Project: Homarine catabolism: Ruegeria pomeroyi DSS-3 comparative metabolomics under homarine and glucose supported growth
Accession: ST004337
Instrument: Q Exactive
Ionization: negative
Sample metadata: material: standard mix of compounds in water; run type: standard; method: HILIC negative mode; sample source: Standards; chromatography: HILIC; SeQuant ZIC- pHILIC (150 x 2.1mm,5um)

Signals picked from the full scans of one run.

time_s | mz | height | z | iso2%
81 | 251.096 | 1.6e5 | - | -
81 | 157.051 | 1.2e5 | - | -
81 | 116.024 | 6.0e4 | - | -
81 | 119.060 | 5.0e4 | - | -
81 | 262.145 | 4.9e4 | - | -
81 | 101.034 | 4.5e4 | - | -
81 | 119.024 | 4.0e4 | - | -
81 | 187.062 | 3.7e4 | - | -
81 | 132.019 | 3.7e4 | - | -
81 | 139.050 | 3.6e4 | - | -
82 | 123.019 | 5.6e4 | - | -
82 | 474.286 | 4.2e4 | - | -
83 | 323.063 | 1.5e5 | - | -
83 | 263.939 | 1.4e5 | - | -
83 | 265.937 | 1.2e5 | - | -
84 | 347.171 | 5.8e4 | - | -
84 | 513.002 | 4.9e4 | - | -
84 | 435.059 | 4.7e4 | - | -
84 | 226.956 | 4.4e4 | - | -
85 | 377.218 | 7.5e4 | - | -
85 | 143.070 | 3.8e4 | - | -
86 | 333.156 | 1.1e5 | - | -
86 | 185.154 | 5.7e4 | - | -
87 | 223.028 | 5.6e4 | - | -
87 | 289.166 | 4.3e4 | - | -
87 | 135.970 | 3.9e4 | - | -
88 | 214.081 | 1.3e5 | - | -
88 | 239.059 | 1.3e5 | - | -
88 | 61.998 | 9.6e4 | - | -
88 | 80.916 | 4.4e4 | - | -
89 | 122.966 | 3.9e4 | - | -
90 | 144.964 | 3.5e5 | - | -
90 | 171.138 | 1.7e5 | - | -
90 | 269.249 | 4.7e4 | - | -
90 | 233.103 | 4.6e4 | - | -
90 | 61.009 | 4.2e4 | - | -
91 | 175.097 | 2.3e5 | - | -
91 | 229.144 | 8.5e4 | - | -
91 | 347.135 | 8.4e4 | - | -
91 | 319.140 | 5.9e4 | - | -
91 | 301.129 | 5.3e4 | - | -
91 | 213.113 | 4.4e4 | - | -
91 | 108.019 | 5.7e4 | - | -
91 | 116.034 | 3.9e4 | - | -
93 | 101.023 | 2.9e5 | - | -
93 | 333.119 | 5.5e4 | - | -
93 | 206.163 | 4.9e4 | - | -
94 | 101.060 | 1.6e5 | - | -
94 | 299.026 | 6.9e4 | - | -
94 | 249.123 | 6.5e4 | - | -
95 | 163.062 | 1.8e5 | - | -
95 | 215.128 | 7.3e4 | - | -
95 | 277.129 | 6.2e4 | - | -
95 | 164.046 | 4.5e4 | - | -
95 | 337.331 | 4.3e4 | - | -
96 | 143.107 | 3.2e5 | - | -
96 | 297.244 | 5.3e4 | - | -
96 | 141.055 | 4.8e4 | - | -
96 | 265.157 | 3.5e4 | - | -
97 | 303.109 | 4.1e5 | - | -
97 | 61.017 | 1.5e5 | - | -
97 | 169.123 | 5.6e4 | - | -
97 | 123.882 | 4.0e4 | - | -
98 | 303.034 | 2.5e5 | - | -
98 | 72.008 | 1.3e5 | - | -
98 | 166.040 | 8.9e4 | - | -
98 | 297.047 | 7.0e4 | - | -
98 | 167.037 | 6.6e4 | - | -
98 | 143.070 | 5.2e4 | - | -
98 | 112.039 | 3.9e4 | - | -
98 | 123.927 | 3.8e4 | - | -
99 | 380.978 | 4.0e5 | 1 | 12
99 | 217.108 | 3.7e5 | - | -
99 | 145.050 | 3.3e5 | - | -
99 | 61.001 | 1.4e5 | - | -
100 | 245.103 | 1.1e5 | - | -
100 | 315.109 | 8.1e4 | - | -
100 | 540.209 | 7.9e4 | - | -
100 | 585.094 | 5.9e4 | - | -
100 | 339.200 | 5.0e4 | - | -
101 | 131.070 | 1.9e5 | - | -
101 | 177.091 | 1.6e5 | - | -
101 | 223.097 | 1.1e5 | - | -
101 | 344.048 | 1.0e5 | - | -
101 | 455.018 | 9.5e4 | - | -
101 | 197.118 | 8.8e4 | - | -
101 | 492.140 | 6.7e4 | - | -
101 | 226.946 | 5.7e4 | - | -
101 | 185.118 | 3.8e4 | - | -
102 | 259.153 | 2.8e5 | - | -
102 | 187.061 | 1.5e5 | - | -
102 | 301.093 | 6.3e4 | - | -
102 | 257.239 | 4.9e4 | - | -
102 | 107.037 | 4.0e4 | - | -
103 | 273.098 | 2.7e5 | - | -
103 | 61.037 | 5.0e4 | - | -
103 | 174.078 | 4.9e4 | - | -
103 | 114.935 | 4.3e4 | - | -
103 | 272.883 | 4.3e4 | - | -
103 | 147.065 | 3.6e5 | - | -
103 | 240.043 | 1.8e5 | - | -
103 | 147.084 | 1.7e5 | - | -
103 | 121.028 | 1.3e5 | - | -
103 | 368.080 | 5.9e4 | - | -
103 | 242.176 | 3.8e4 | - | -
104 | 129.091 | 1.9e5 | - | -
104 | 321.145 | 1.0e5 | - | -
104 | 61.036 | 9.3e4 | - | -
104 | 242.040 | 7.9e4 | - | -
104 | 269.249 | 5.2e4 | - | -
104 | 309.088 | 4.5e4 | - | -
104 | 96.984 | 3.8e4 | - | -
105 | 157.086 | 1.2e5 | - | -
105 | 154.946 | 5.4e4 | - | -
106 | 201.113 | 3.5e5 | - | -
106 | 147.084 | 2.7e5 | - | -
107 | 76.987 | 2.0e5 | - | -
107 | 171.102 | 1.0e5 | - | -
107 | 76.003 | 8.0e4 | - | -
107 | 169.050 | 5.7e4 | - | -
107 | 248.080 | 5.4e4 | - | -
108 | 213.113 | 2.4e5 | - | -
108 | 214.108 | 4.4e4 | - | -
109 | 93.008 | 8.2e4 | - | -
109 | 140.046 | 4.1e4 | - | -
110 | 117.055 | 5.5e4 | - | -
110 | 146.035 | 5.1e4 | - | -
110 | 116.024 | 4.7e4 | - | -
110 | 185.082 | 3.8e4 | - | -
111 | 157.051 | 1.6e5 | - | -
111 | 108.019 | 1.3e5 | - | -
111 | 144.056 | 1.1e5 | - | -
111 | 135.067 | 1.0e5 | - | -
111 | 137.035 | 7.7e4 | - | -
111 | 160.051 | 7.1e4 | - | -
111 | 225.089 | 6.4e4 | - | -
111 | 161.046 | 5.2e4 | - | -
111 | 191.093 | 5.2e4 | - | -
111 | 119.024 | 4.8e4 | - | -
111 | 98.035 | 4.6e4 | - | -
111 | 152.046 | 4.6e4 | - | -
111 | 133.040 | 4.6e4 | - | -
111 | 90.009 | 4.2e4 | - | -
111 | 115.050 | 4.0e4 | - | -
111 | 139.050 | 3.9e4 | - | -
111 | 112.050 | 3.5e4 | - | -
113 | 127.058 | 3.9e5 | - | -
113 | 203.092 | 2.0e5 | - | -
113 | 225.007 | 1.4e5 | - | -
113 | 68.995 | 9.9e4 | - | -
113 | 159.048 | 5.0e4 | - | -
113 | 135.970 | 4.3e4 | - | -
114 | 61.016 | 9.2e4 | - | -
114 | 226.939 | 3.9e4 | - | -
115 | 159.065 | 2.7e5 | - | -
115 | 275.114 | 2.1e5 | - | -
115 | 80.916 | 1.7e5 | - | -
115 | 78.918 | 1.5e5 | - | -
115 | 103.039 | 1.3e5 | - | -
115 | 61.003 | 7.1e4 | - | -
115 | 301.093 | 5.2e4 | - | -
115 | 112.039 | 3.6e4 | - | -
115 | 265.157 | 3.6e4 | - | -
115 | 191.038 | 1.4e5 | - | -
117 | 191.071 | 4.1e5 | 1 | -
117 | 473.283 | 1.1e5 | - | -
117 | 122.966 | 6.1e4 | - | -
118 | 83.013 | 2.2e5 | - | -
118 | 214.080 | 1.8e5 | - | -
118 | 221.185 | 1.3e5 | - | -
118 | 108.055 | 8.0e4 | - | -
118 | 149.060 | 6.9e4 | - | -
118 | 291.109 | 4.0e4 | - | -
119 | 115.075 | 4.0e5 | - | -
119 | 146.965 | 5.9e4 | - | -
119 | 123.930 | 4.6e4 | - | -
120 | 61.001 | 3.0e5 | - | -
120 | 292.192 | 8.7e4 | - | -
121 | 138.019 | 1.4e5 | - | -
122 | 136.051 | 3.2e5 | - | -
122 | 65.997 | 2.9e5 | - | -
122 | 134.035 | 2.8e5 | - | -
122 | 110.035 | 2.7e5 | - | -
122 | 186.078 | 2.0e5 | - | -
122 | 122.035 | 1.9e5 | - | -
122 | 163.062 | 1.9e5 | - | -
122 | 69.008 | 1.8e5 | - | -
122 | 134.071 | 1.6e5 | - | -
122 | 61.017 | 1.0e5 | - | -
122 | 193.086 | 8.0e4 | - | -
122 | 84.019 | 7.3e4 | - | -
122 | 123.019 | 5.9e4 | - | -
122 | 72.992 | 5.5e4 | - | -
123 | 171.011 | 3.4e5 | - | -
125 | 229.071 | 2.8e5 | - | -
125 | 164.071 | 7.1e4 | - | -
125 | 257.239 | 4.1e4 | - | -
126 | 271.082 | 4.2e5 | 1 | -
126 | 337.331 | 3.9e4 | - | -
127 | 206.082 | 4.2e5 | - | -
127 | 78.918 | 1.1e5 | - | -
129 | 135.044 | 1.2e5 | - | -
129 | 195.905 | 5.2e4 | - | -
131 | 92.024 | 4.0e5 | - | -
131 | 120.056 | 3.5e5 | - | -
131 | 121.051 | 3.0e5 | - | -
131 | 136.051 | 2.8e5 | - | -
131 | 134.035 | 2.6e5 | - | -
131 | 105.045 | 2.4e5 | - | -
131 | 133.051 | 2.3e5 | - | -
131 | 122.035 | 1.6e5 | - | -
131 | 96.055 | 1.5e5 | - | -
131 | 61.017 | 1.4e5 | - | -
131 | 175.062 | 1.3e5 | - | -
131 | 177.077 | 1.2e5 | - | -
131 | 141.000 | 1.0e5 | - | -
131 | 172.062 | 7.6e4 | - | -
132 | 71.013 | 2.5e5 | - | -
132 | 74.990 | 2.1e5 | - | -
132 | 209.043 | 1.5e5 | - | -
132 | 123.886 | 7.1e4 | - | -
132 | 185.082 | 6.2e4 | - | -
133 | 143.070 | 3.8e5 | - | -
133 | 159.066 | 3.2e5 | - | -
133 | 322.039 | 2.5e5 | - | -
133 | 123.080 | 2.2e5 | - | -
133 | 98.024 | 1.8e5 | - | -
133 | 146.027 | 1.8e5 | - | -
133 | 128.034 | 1.6e5 | - | -
133 | 127.075 | 1.3e5 | - | -
133 | 61.036 | 1.2e5 | - | -
133 | 119.034 | 1.1e5 | - | -
133 | 203.093 | 9.0e4 | - | -
133 | 188.092 | 7.3e4 | - | -
134 | 205.071 | 2.3e5 | - | -
134 | 117.018 | 2.2e5 | - | -
134 | 129.055 | 2.1e5 | - | -
134 | 214.080 | 1.9e5 | - | -
134 | 97.039 | 1.8e5 | - | -
134 | 111.019 | 1.6e5 | - | -
134 | 114.018 | 1.6e5 | - | -
134 | 141.055 | 1.2e5 | - | -
134 | 76.987 | 1.1e5 | - | -
134 | 226.928 | 9.4e4 | - | -
134 | 160.062 | 7.8e4 | - | -
134 | 123.932 | 7.8e4 | - | -
134 | 96.959 | 7.8e4 | - | -
134 | 116.024 | 7.5e4 | - | -
135 | 173.045 | 2.7e5 | - | -
135 | 130.040 | 2.7e5 | - | -
135 | 150.066 | 2.4e5 | - | -
135 | 123.055 | 2.3e5 | - | -
135 | 118.040 | 1.7e5 | - | -
135 | 163.062 | 1.7e5 | - | -
135 | 201.040 | 1.7e5 | - | -
135 | 107.024 | 1.6e5 | - | -
135 | 243.087 | 9.7e4 | - | -
136 | 189.076 | 4.1e5 | - | -
136 | 61.115 | 2.4e5 | - | -
136 | 135.067 | 9.7e4 | - | -
138 | 195.905 | 9.1e4 | - | -
138 | 296.082 | 9.1e4 | - | -
138 | 226.925 | 5.8e4 | - | -
139 | 194.905 | 3.4e5 | - | -
139 | 169.097 | 1.2e5 | - | -
139 | 85.040 | 5.0e4 | - | -
139 | 61.026 | 4.1e4 | - | -
140 | 191.093 | 4.8e4 | - | -
140 | 115.006 | 4.1e4 | - | -
141 | 61.001 | 2.4e5 | - | -
141 | 188.939 | 4.3e4 | - | -
141 | 272.883 | 4.0e4 | - | -
141 | 95.975 | 3.8e4 | - | -
143 | 149.046 | 7.6e4 | - | -
143 | 216.089 | 5.1e4 | - | -
143 | 132.019 | 4.5e4 | - | -
143 | 90.970 | 4.3e4 | - | -
143 | 166.957 | 4.0e4 | - | -
143 | 115.050 | 3.6e4 | - | -
143 | 140.046 | 3.6e4 | - | -
144 | 333.119 | 2.4e5 | - | -
144 | 154.946 | 1.1e5 | - | -
144 | 152.046 | 6.1e4 | - | -
144 | 162.078 | 5.9e4 | - | -
144 | 112.039 | 5.5e4 | - | -
144 | 146.035 | 5.4e4 | - | -
144 | 202.073 | 5.0e4 | - | -
144 | 225.089 | 4.4e4 | - | -
145 | 146.965 | 5.8e4 | - | -
145 | 201.077 | 4.7e4 | - | -
145 | 100.003 | 4.1e4 | - | -
146 | 61.004 | 6.7e4 | - | -
146 | 114.935 | 4.0e4 | - | -
147 | 319.140 | 2.7e5 | - | -
147 | 135.050 | 5.9e4 | - | -
147 | 87.019 | 4.6e4 | - | -
147 | 135.055 | 5.5e4 | - | -
147 | 283.637 | 4.3e4 | - | -
147 | 334.122 | 4.1e4 | - | -
148 | 157.050 | 1.5e5 | - | -
148 | 198.078 | 9.0e4 | - | -
148 | 110.043 | 4.7e4 | - | -
148 | 241.217 | 3.7e4 | - | -
149 | 226.921 | 4.5e4 | - | -
151 | 113.060 | 1.4e5 | - | -
151 | 203.056 | 8.0e4 | - | -
151 | 320.143 | 4.9e4 | - | -
152 | 170.081 | 5.8e4 | - | -
153 | 165.077 | 4.5e4 | - | -
154 | 61.005 | 3.9e4 | - | -
154 | 283.630 | 3.6e4 | - | -
155 | 118.926 | 5.8e4 | - | -
156 | 61.017 | 1.3e5 | - | -
156 | 316.151 | 7.8e4 | - | -
156 | 84.019 | 4.8e4 | - | -
156 | 72.992 | 4.3e4 | - | -
156 | 138.029 | 4.2e4 | - | -
156 | 94.029 | 3.7e4 | - | -
157 | 90.009 | 5.5e4 | - | -
157 | 119.060 | 5.1e4 | - | -
157 | 144.974 | 3.6e4 | - | -
158 | 135.970 | 5.8e4 | - | -
158 | 133.040 | 4.8e4 | - | -
158 | 110.043 | 3.7e4 | - | -
158 | 160.051 | 3.6e4 | - | -
159 | 76.987 | 8.3e4 | - | -
159 | 474.286 | 3.9e4 | - | -
160 | 61.014 | 5.6e4 | - | -
160 | 162.959 | 4.5e4 | - | -
160 | 269.249 | 4.0e4 | - | -
160 | 82.960 | 3.7e4 | - | -
161 | 305.082 | 6.9e4 | - | -
161 | 226.917 | 5.0e4 | - | -
161 | 141.020 | 3.7e4 | - | -
162 | 92.049 | 5.5e4 | - | -
163 | 194.939 | 3.7e4 | - | -
163 | 188.939 | 4.1e4 | - | -
164 | 213.074 | 1.4e5 | - | -
164 | 77.968 | 4.5e4 | - | -
164 | 134.894 | 4.5e4 | - | -
164 | 61.026 | 4.4e4 | - | -
164 | 447.162 | 3.6e4 | - | -
166 | 177.077 | 9.8e4 | - | -
166 | 127.050 | 8.5e4 | - | -
166 | 452.171 | 6.7e4 | - | -
166 | 138.030 | 4.9e4 | - | -
167 | 263.065 | 2.0e5 | - | -
167 | 287.089 | 1.1e5 | - | -
167 | 165.077 | 5.0e4 | - | -
167 | 238.128 | 4.8e4 | - | -
168 | 61.009 | 5.0e4 | - | -
168 | 126.031 | 3.8e4 | - | -
169 | 483.173 | 2.0e5 | - | -
169 | 277.060 | 1.8e5 | - | -
169 | 359.019 | 1.0e5 | - | -
169 | 325.065 | 7.2e4 | - | -
170 | 294.180 | 4.3e4 | - | -
170 | 265.157 | 3.6e4 | - | -
171 | 226.913 | 5.8e4 | - | -
171 | 87.019 | 4.8e4 | - | -
172 | 61.013 | 6.3e4 | - | -
172 | 110.024 | 5.7e4 | - | -
172 | 96.984 | 3.6e4 | - | -
173 | 484.176 | 4.5e4 | - | -
174 | 82.040 | 4.3e5 | - | -
174 | 107.043 | 2.3e5 | - | -
174 | 111.055 | 1.9e5 | - | -
174 | 93.008 | 9.9e4 | - | -
174 | 119.060 | 6.7e4 | - | -
174 | 146.035 | 6.5e4 | - | -
174 | 285.271 | 6.0e4 | - | -
174 | 116.034 | 5.4e4 | - | -
174 | 119.024 | 5.3e4 | - | -
174 | 225.089 | 5.3e4 | - | -
174 | 339.200 | 5.3e4 | - | -
174 | 135.055 | 4.8e4 | - | -
174 | 139.050 | 4.2e4 | - | -
174 | 146.965 | 3.5e4 | - | -
176 | 61.017 | 7.2e4 | - | -
176 | 379.027 | 4.5e4 | - | -
176 | 96.959 | 4.2e4 | - | -
176 | 112.039 | 3.8e4 | - | -
176 | 61.037 | 3.6e4 | - | -
177 | 190.073 | 5.1e4 | - | -
178 | 61.017 | 1.3e5 | - | -
178 | 303.057 | 5.5e4 | - | -
178 | 279.057 | 6.7e4 | - | -
178 | 226.910 | 4.8e4 | - | -
178 | 323.007 | 4.3e4 | - | -
179 | 137.035 | 7.2e4 | - | -
180 | 285.073 | 7.6e4 | - | -
181 | 189.077 | 1.0e5 | - | -
181 | 90.009 | 8.5e4 | - | -
181 | 76.011 | 5.8e4 | - | -
181 | 321.009 | 4.8e4 | - | -
181 | 110.043 | 3.6e4 | - | -
182 | 122.035 | 1.0e5 | - | -
182 | 116.047 | 7.9e4 | - | -
182 | 97.065 | 6.0e4 | - | -
182 | 474.286 | 4.7e4 | - | -
